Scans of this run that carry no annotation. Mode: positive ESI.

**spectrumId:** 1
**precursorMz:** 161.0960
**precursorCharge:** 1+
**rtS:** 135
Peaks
(91.055, 13)
(93.070, 4)
(105.070, 46)
(118.065, 8)
(119.086, 5)
(131.086, 5)
(133.066, 2)
(133.101, 100)
(134.104, 4)
(143.085, 3)
(146.073, 3)
(161.096, 41)

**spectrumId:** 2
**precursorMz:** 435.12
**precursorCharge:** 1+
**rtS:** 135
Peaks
(271.060, 49)
(272.063, 100)
(273.065, 23)

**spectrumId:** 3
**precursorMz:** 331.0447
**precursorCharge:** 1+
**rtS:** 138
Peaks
(114.092, 5)
(271.024, 15)
(299.019, 100)
(300.023, 9)
(300.998, 2)
(315.013, 2)
(316.021, 51)
(317.024, 3)
(331.045, 56)

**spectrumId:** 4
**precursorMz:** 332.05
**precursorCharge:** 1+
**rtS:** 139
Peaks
(253.013, 3)
(271.023, 18)
(272.027, 5)
(283.994, 2)
(299.018, 100)
(300.022, 34)
(300.997, 2)
(301.026, 3)
(316.021, 53)
(317.025, 17)
(332.048, 19)

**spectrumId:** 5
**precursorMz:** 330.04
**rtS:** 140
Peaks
(271.024, 15)
(299.019, 100)
(300.026, 2)
(300.998, 2)
(315.014, 10)
(316.021, 50)
(330.037, 6)

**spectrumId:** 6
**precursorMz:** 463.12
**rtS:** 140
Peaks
(299.019, 36)
(300.023, 4)
(301.071, 31)
(302.075, 3)
(316.022, 12)
(331.045, 100)
(332.048, 10)

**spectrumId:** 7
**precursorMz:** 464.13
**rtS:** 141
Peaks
(64.013, 2)
(286.047, 6)
(299.018, 30)
(300.022, 9)
(301.070, 100)
(302.074, 29)
(303.076, 2)
(316.021, 11)
(317.024, 3)
(331.044, 80)
(332.048, 26)
(333.050, 2)

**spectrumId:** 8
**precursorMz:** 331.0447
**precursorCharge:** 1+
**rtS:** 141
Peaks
(63.908, 3)
(253.013, 2)
(271.023, 16)
(299.018, 100)
(300.023, 9)
(300.997, 2)
(316.021, 52)
(317.025, 3)
(331.044, 54)

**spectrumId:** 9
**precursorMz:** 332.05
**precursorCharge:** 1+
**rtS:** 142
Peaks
(253.013, 3)
(271.023, 17)
(272.027, 4)
(283.994, 3)
(299.018, 100)
(300.022, 36)
(300.997, 2)
(301.026, 3)
(316.021, 52)
(317.024, 17)
(332.048, 18)

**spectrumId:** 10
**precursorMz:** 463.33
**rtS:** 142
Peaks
(114.092, 6)
(299.018, 19)
(300.022, 2)
(301.070, 24)
(302.074, 3)
(316.021, 6)
(331.045, 61)
(332.048, 7)
(463.325, 100)

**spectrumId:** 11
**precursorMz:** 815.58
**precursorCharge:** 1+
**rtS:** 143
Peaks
(64.070, 1)
(64.074, 7)
(91.959, 1)
(108.017, 1)
(200.092, 1)
(243.810, 1)
(462.343, 1)
(815.580, 100)

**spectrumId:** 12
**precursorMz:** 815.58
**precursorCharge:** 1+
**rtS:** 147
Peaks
(65.957, 2)
(208.046, 1)
(250.217, 1)
(309.017, 1)
(815.580, 100)

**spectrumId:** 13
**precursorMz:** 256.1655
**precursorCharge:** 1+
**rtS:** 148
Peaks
(63.883, 4)
(69.070, 33)
(86.035, 100)
(100.087, 3)
(101.060, 3)
(134.956, 2)
(154.097, 46)
(156.077, 36)
(188.103, 21)
(256.165, 6)

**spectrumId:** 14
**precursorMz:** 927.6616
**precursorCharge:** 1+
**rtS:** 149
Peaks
(927.661, 100)

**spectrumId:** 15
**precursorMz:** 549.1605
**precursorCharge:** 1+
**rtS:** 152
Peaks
(114.091, 6)
(153.018, 87)
(154.022, 3)
(247.096, 35)
(248.102, 3)
(259.096, 19)
(275.091, 5)
(277.107, 100)
(278.110, 9)
(287.127, 4)
(289.105, 3)
(297.112, 3)
(301.107, 23)
(307.118, 4)
(315.122, 6)
(325.107, 4)
(331.118, 11)
(343.117, 13)
(361.128, 19)
(379.139, 16)

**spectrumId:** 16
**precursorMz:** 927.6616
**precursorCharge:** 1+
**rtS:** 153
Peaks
(927.660, 100)

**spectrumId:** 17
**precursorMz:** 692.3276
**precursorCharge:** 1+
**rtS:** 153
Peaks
(93.034, 3)
(121.065, 3)
(149.060, 12)
(153.090, 3)
(163.039, 2)
(167.070, 100)
(168.073, 4)
(177.054, 14)
(179.069, 2)
(181.086, 21)
(191.070, 2)
(193.086, 11)
(209.080, 10)
(211.096, 30)
(212.101, 2)

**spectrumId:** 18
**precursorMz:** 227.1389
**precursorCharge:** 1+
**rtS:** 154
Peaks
(69.070, 25)
(96.081, 2)
(98.060, 29)
(101.035, 100)
(114.091, 12)
(141.066, 99)
(142.069, 3)
(142.950, 2)
(159.076, 29)
(167.004, 6)
(169.097, 33)
(209.128, 23)
(227.139, 14)

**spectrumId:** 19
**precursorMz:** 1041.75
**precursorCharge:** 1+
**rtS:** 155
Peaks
(1040.746, 89)
(1041.748, 100)

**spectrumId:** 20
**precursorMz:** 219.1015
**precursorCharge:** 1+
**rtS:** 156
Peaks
(61.011, 4)
(88.076, 3)
(117.071, 3)
(119.086, 3)
(129.070, 13)
(131.085, 28)
(134.956, 8)
(137.060, 3)
(141.070, 18)
(145.101, 4)
(150.951, 7)
(152.966, 3)
(157.011, 8)
(157.065, 17)
(158.072, 7)
(159.006, 12)
(159.080, 29)
(159.116, 4)
(160.052, 3)
(161.096, 4)
(169.064, 15)
(170.072, 6)
(174.067, 49)
(175.075, 13)
(186.067, 11)
(188.083, 3)
(189.091, 100)
(190.094, 6)
(191.106, 5)
(192.962, 9)
(201.091, 39)
(201.164, 4)
(202.094, 5)
(219.101, 40)

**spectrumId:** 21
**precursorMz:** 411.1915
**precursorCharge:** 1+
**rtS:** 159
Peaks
(72.081, 4)
(89.108, 7)
(114.091, 13)
(145.028, 24)
(147.044, 44)
(177.054, 100)
(178.058, 5)
(218.117, 6)
(235.143, 8)
(248.128, 3)
(265.154, 4)

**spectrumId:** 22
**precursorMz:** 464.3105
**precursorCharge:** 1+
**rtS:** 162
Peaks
(114.092, 13)
(142.112, 1)
(211.082, 2)
(245.990, 1)
(355.126, 2)
(392.143, 2)
(464.310, 100)

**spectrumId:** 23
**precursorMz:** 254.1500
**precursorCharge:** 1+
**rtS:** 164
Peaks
(69.070, 17)
(72.056, 2)
(72.081, 23)
(81.070, 5)
(96.057, 3)
(123.117, 6)
(128.045, 100)
(140.082, 6)
(154.097, 10)
(176.911, 2)

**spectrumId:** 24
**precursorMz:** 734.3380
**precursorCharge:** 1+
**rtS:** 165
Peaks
(64.978, 3)
(64.981, 3)
(121.065, 3)
(149.059, 15)
(153.091, 5)
(167.070, 100)
(168.074, 4)
(177.055, 10)
(181.085, 23)
(193.086, 12)
(209.080, 7)
(211.096, 28)

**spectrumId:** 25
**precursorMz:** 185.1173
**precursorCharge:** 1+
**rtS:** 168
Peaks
(53.940, 7)
(55.018, 9)
(55.055, 7)
(69.070, 73)
(71.050, 13)
(72.081, 6)
(72.938, 6)
(79.055, 12)
(81.070, 14)
(83.050, 7)
(83.086, 9)
(87.044, 32)
(93.070, 31)
(95.086, 13)
(97.065, 22)
(99.044, 23)
(101.023, 31)
(107.086, 73)
(111.044, 37)
(113.060, 100)
(114.956, 12)
(115.964, 8)
(116.972, 11)
(117.980, 30)
(121.101, 65)
(125.060, 7)
(125.096, 46)
(126.955, 7)
(139.111, 77)
(145.029, 7)
(149.096, 29)
(157.011, 7)
(166.995, 10)
(167.107, 37)
(170.109, 7)
(179.957, 6)

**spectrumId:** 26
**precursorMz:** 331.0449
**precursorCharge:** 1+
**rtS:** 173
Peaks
(114.091, 7)
(253.013, 2)
(271.023, 18)
(299.018, 100)
(300.022, 9)
(300.998, 2)
(315.013, 8)
(316.021, 50)
(317.024, 3)
(331.044, 51)

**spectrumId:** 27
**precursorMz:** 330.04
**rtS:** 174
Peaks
(114.091, 4)
(253.012, 2)
(271.023, 14)
(287.018, 2)
(299.018, 100)
(300.026, 2)
(315.013, 31)
(316.021, 52)
(330.036, 22)

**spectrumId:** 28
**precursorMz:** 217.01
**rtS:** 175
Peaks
(61.011, 13)
(69.070, 19)
(79.021, 3)
(139.000, 7)
(148.086, 67)
(149.090, 8)
(155.069, 4)
(157.010, 100)
(173.080, 2)
(174.984, 5)
(217.014, 3)

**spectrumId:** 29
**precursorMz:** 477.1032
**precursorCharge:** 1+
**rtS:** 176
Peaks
(114.092, 3)
(313.034, 13)
(314.042, 15)
(330.037, 22)
(345.060, 100)
(346.063, 11)

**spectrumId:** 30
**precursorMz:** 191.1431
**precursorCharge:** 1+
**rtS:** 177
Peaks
(61.011, 6)
(67.055, 10)
(69.070, 6)
(71.050, 28)
(79.055, 4)
(81.070, 9)
(83.050, 4)
(85.065, 12)
(91.054, 6)
(93.070, 10)
(95.049, 10)
(95.086, 11)
(97.065, 11)
(105.070, 19)
(105.963, 6)
(107.086, 55)
(109.065, 11)
(109.101, 70)
(117.070, 4)
(119.086, 11)
(121.065, 12)
(121.101, 46)
(123.081, 16)
(131.085, 40)
(133.101, 36)
(135.080, 39)
(135.117, 3)
(145.101, 13)
(147.117, 25)
(149.096, 12)
(149.132, 18)
(150.951, 4)
(158.109, 7)
(163.148, 4)
(173.132, 48)
(191.143, 100)

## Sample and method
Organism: Euphorbiaceae
MS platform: Q-Exactive Plus
Preparation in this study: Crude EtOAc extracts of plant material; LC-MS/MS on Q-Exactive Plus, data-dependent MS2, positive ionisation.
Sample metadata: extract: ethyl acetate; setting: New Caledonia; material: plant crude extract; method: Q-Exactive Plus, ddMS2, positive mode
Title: New Caledonian Euphorbiaceae part2
